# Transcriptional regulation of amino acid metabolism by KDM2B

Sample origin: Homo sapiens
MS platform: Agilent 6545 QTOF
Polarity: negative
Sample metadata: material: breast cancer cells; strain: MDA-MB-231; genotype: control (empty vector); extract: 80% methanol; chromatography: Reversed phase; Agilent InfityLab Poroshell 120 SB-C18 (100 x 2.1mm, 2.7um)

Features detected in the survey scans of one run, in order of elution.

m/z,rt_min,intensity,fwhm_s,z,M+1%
489.038,12.54,5.0e4,20,-,-
537.038,12.54,4.0e4,4,-,-
275.058,12.55,3.2e5,108,-,-
477.038,12.55,8.3e4,92,-,-
269.139,12.55,7.2e4,5,1,23
360.994,12.56,1.8e5,8,-,-
199.133,12.56,1.1e5,5,1,12
399.009,12.56,1.0e5,5,-,-
186.998,12.56,5.8e4,16,-,-
489.001,12.56,4.5e4,5,-,-
297.135,12.57,6.2e4,4,-,-
379.001,12.58,2.0e5,72,-,-
332.998,12.58,1.2e5,71,-,-
311.132,12.58,5.6e4,8,-,-
512.269,12.58,5.1e4,7,1,30
417.214,12.60,1.1e5,5,1,22
279.006,12.60,7.7e4,13,-,-
244.985,12.61,5.8e4,5,-,-
273.135,12.61,4.7e4,3,-,-
274.976,12.62,3.9e5,4,-,-
565.033,12.62,4.4e4,34,-,-
344.979,12.63,1.1e5,12,-,-
310.995,12.63,5.8e4,10,-,-
286.202,12.63,4.0e4,5,-,-
96.968,12.64,3.6e5,15,-,-
338.989,12.64,1.8e5,15,1,12
367.020,12.64,1.1e5,72,-,-
312.991,12.64,7.7e4,77,1,11
464.187,12.64,4.4e4,4,-,-
229.009,12.64,3.8e4,17,-,-
201.113,12.65,6.0e4,4,-,-
477.018,12.66,8.6e4,10,-,-
871.495,12.68,6.3e4,5,1,46
406.997,12.69,1.1e5,55,1,10
259.155,12.69,6.6e4,8,1,20
521.044,12.69,5.2e4,21,-,-
376.985,12.70,1.5e5,40,1,11
521.007,12.70,4.8e4,6,-,-
569.007,12.70,3.8e4,9,-,-
527.034,12.72,8.7e4,95,-,-
201.149,12.72,6.3e4,4,-,-
268.985,12.73,4.9e4,8,-,-
573.019,12.73,4.6e4,6,1,28
252.990,12.73,4.2e4,6,-,-
583.023,12.73,4.1e4,55,-,-
403.234,12.73,3.7e4,6,-,-
431.032,12.74,9.5e4,7,-,-
303.182,12.74,4.8e4,4,-,-
573.058,12.74,4.3e4,17,-,-
397.011,12.75,9.6e4,8,-,-
272.187,12.75,8.0e4,4,-,-
206.050,12.75,7.3e4,15,-,-
509.044,12.75,6.6e4,5,-,-
419.033,12.75,2.1e5,138,-,-
393.018,12.75,9.6e4,91,-,-
331.001,12.75,9.2e4,20,-,-
209.154,12.75,8.3e4,4,-,-
525.020,12.75,6.5e4,48,-,-
489.038,12.75,5.1e4,10,-,-
244.001,12.75,4.9e4,7,-,-
438.026,12.75,4.1e4,51,-,-
298.994,12.76,1.3e5,8,1,7
310.994,12.76,6.0e4,22,-,-
229.144,12.78,4.9e4,5,-,-
228.990,12.80,4.2e4,14,-,-
297.147,12.81,6.7e4,8,1,20
199.016,12.81,5.9e4,6,-,-
506.179,12.81,3.9e4,12,-,-
369.035,12.82,1.4e5,31,-,-
285.171,12.82,4.5e4,5,-,-
325.009,12.84,1.3e5,99,1,12
365.005,12.84,9.9e4,71,1,15
523.003,12.84,4.5e4,4,-,-
541.050,12.84,6.7e4,70,1,23
193.030,12.86,5.8e4,7,-,-
287.151,12.86,5.1e4,4,-,-
269.002,12.86,4.6e4,9,-,-
327.007,12.87,9.1e4,13,-,-
244.985,12.87,6.7e4,26,-,-
573.058,12.87,4.7e4,10,-,-
399.203,12.87,4.4e4,6,-,-
408.992,12.88,2.1e5,108,1,14
356.999,12.88,1.5e5,50,-,-
429.036,12.88,1.2e5,120,-,-
317.003,12.88,1.1e5,91,-,-
289.008,12.88,8.0e4,52,-,-
388.106,12.88,7.6e4,5,-,-
197.807,12.88,5.7e4,6,-,-
161.044,12.88,5.3e4,14,-,-
340.153,12.88,4.9e4,5,-,-
424.011,12.88,4.4e4,88,-,-
347.205,12.88,4.1e4,2,-,-
225.149,12.88,3.9e4,4,-,-
485.360,12.89,2.0e5,4,1,28
385.011,12.89,1.5e5,153,-,-
403.002,12.89,1.4e5,94,-,-
348.201,12.89,1.0e5,6,-,-
477.018,12.89,1.0e5,121,-,-
300.135,12.89,8.5e4,5,-,-
288.182,12.89,7.0e4,5,-,-
257.176,12.89,5.7e4,7,-,-
573.019,12.89,5.5e4,4,-,-
342.101,12.89,3.9e4,4,-,-
372.134,12.90,7.1e4,5,-,-
229.009,12.90,5.3e4,6,-,-
555.029,12.91,5.1e4,57,-,-
293.003,12.91,4.6e4,11,-,-
597.038,12.91,4.0e4,5,-,-
399.009,12.92,1.1e5,15,-,-
318.068,12.92,8.2e4,92,-,-
509.024,12.92,7.0e4,22,-,-
427.020,12.93,9.8e4,115,-,-
302.987,12.93,8.2e4,12,-,-
423.008,12.94,3.3e5,129,-,-
447.027,12.94,1.8e5,130,-,-
361.010,12.94,1.4e5,50,-,-
347.197,12.94,1.3e5,4,-,-
445.012,12.94,1.1e5,116,-,-
339.007,12.94,1.1e5,10,-,-
344.997,12.94,1.0e5,59,-,-
517.031,12.94,6.9e4,43,-,-
609.039,12.94,6.8e4,76,-,-
871.496,12.96,2.1e5,5,1,47
265.032,12.96,1.1e5,50,-,-
509.043,12.96,7.1e4,5,-,-
120.044,12.96,5.2e4,4,-,-
283.191,12.96,4.3e4,9,-,-
455.015,12.97,3.2e5,124,-,-
193.099,12.97,2.0e5,6,-,-
164.835,12.97,6.7e4,8,-,-
525.020,12.97,6.5e4,16,1,24
549.001,12.97,5.0e4,26,-,-
399.026,12.98,1.2e5,33,-,-
186.998,12.98,4.2e4,4,-,-
309.171,12.99,7.1e4,4,-,-
269.002,12.99,4.3e4,15,-,-
499.004,13.00,9.6e4,80,-,-
164.926,13.00,5.3e4,14,-,-
287.186,13.00,4.4e4,5,-,-
615.029,13.00,3.7e4,16,-,-
497.024,13.02,1.7e5,125,-,-
461.044,13.02,9.9e4,86,-,-
425.025,13.02,8.7e4,90,-,-
459.027,13.02,7.9e4,7,-,-
315.007,13.02,6.8e4,39,-,-
531.245,13.02,3.7e4,6,-,-
301.166,13.02,1.3e5,4,1,19
252.990,13.02,7.0e4,8,-,-
357.175,13.02,4.8e4,7,-,-
259.192,13.04,5.0e4,4,-,-
363.008,13.05,1.1e5,168,-,-
299.187,13.05,8.8e4,12,-,-
348.060,13.05,4.1e4,86,-,-
273.171,13.06,2.0e5,5,1,14
338.989,13.06,1.3e5,18,-,-
304.213,13.06,7.0e4,5,1,19
160.976,13.06,5.5e4,37,-,-
132.015,13.06,4.1e4,235,-,-
367.001,13.07,8.5e4,7,-,-
96.968,13.09,3.6e5,28,-,-
318.146,13.09,1.6e5,4,-,-
326.989,13.09,7.0e4,14,-,-
223.134,13.10,9.6e4,5,-,-
524.245,13.11,4.8e4,4,1,31
313.148,13.13,6.5e4,8,-,-
443.015,13.15,1.2e5,119,-,-
245.002,13.15,1.0e5,5,-,-
288.035,13.15,8.5e4,415,-,-
575.016,13.15,5.1e4,30,-,-
623.056,13.15,3.7e4,8,-,-
487.020,13.16,3.0e5,117,1,16
469.029,13.16,2.9e5,106,1,18
368.998,13.16,1.2e5,55,-,-
457.031,13.16,1.0e5,53,1,24
577.031,13.16,9.2e4,81,-,-
573.018,13.16,5.4e4,3,-,-
224.994,13.16,5.1e4,6,-,-
605.025,13.16,4.8e4,29,-,-
440.999,13.17,2.3e5,106,1,14
483.008,13.17,1.9e5,120,1,16
501.037,13.17,1.9e5,111,-,-
374.990,13.17,1.7e5,57,-,-
515.016,13.17,1.6e5,114,-,-
370.995,13.17,1.5e5,62,-,-
563.017,13.17,9.6e4,70,-,-
595.022,13.17,9.5e4,75,-,-
565.013,13.17,8.5e4,21,-,-
194.030,13.17,5.4e4,75,-,-
519.027,13.18,2.3e5,102,-,-
437.240,13.18,2.2e5,5,1,22
376.985,13.18,1.5e5,9,1,9
479.033,13.18,1.3e5,99,-,-
513.018,13.18,1.2e5,126,-,-
531.010,13.18,1.1e5,70,-,-
472.224,13.18,8.7e4,4,-,-
164.835,13.18,8.0e4,7,-,-
559.040,13.18,7.9e4,82,1,22
501.188,13.18,7.4e4,6,1,35
302.987,13.18,7.2e4,5,-,-
1170.752,13.18,6.5e4,4,1,56
